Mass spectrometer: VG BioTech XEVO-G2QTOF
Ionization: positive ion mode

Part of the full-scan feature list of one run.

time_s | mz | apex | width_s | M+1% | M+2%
85 | 302.066 | 5.7e1 | 7 | - | -
178 | 177.055 | 1.0e2 | 8 | - | -
239 | 145.049 | 2.4e1 | 17 | - | -
314 | 173.095 | 1.1e2 | 5 | - | -
315 | 122.027 | 5.7e2 | 5 | - | -
323 | 169.087 | 4.5e2 | 5 | - | -
328 | 450.242 | 4.9e1 | 8 | - | -
335 | 169.091 | 8.8e1 | 2 | - | -
335 | 449.219 | 1.9e1 | 9 | - | -
337 | 431.225 | 2.5e1 | 8 | - | -
349 | 169.086 | 6.6e2 | 11 | - | -
349 | 301.175 | 1.7e2 | 3 | - | -
350 | 1089.503 | 7.7e2 | 3 | - | -
350 | 1090.526 | 5.8e2 | 6 | 30 | -
350 | 451.246 | 2.2e2 | 3 | - | -
350 | 433.230 | 1.7e2 | 6 | - | -
350 | 567.214 | 8.9e1 | 7 | - | -
351 | 302.183 | 1.0e2 | 3 | - | -
353 | 170.087 | 9.8e1 | 5 | - | -
353 | 1053.486 | 8.2e1 | 6 | - | -
355 | 1090.490 | 3.4e2 | 8 | 62 | -
411 | 267.175 | 7.2e1 | 6 | - | -
412 | 265.158 | 1.8e3 | 5 | - | -
412 | 266.154 | 1.8e2 | 5 | - | -
415 | 105.071 | 4.1e1 | 6 | - | -
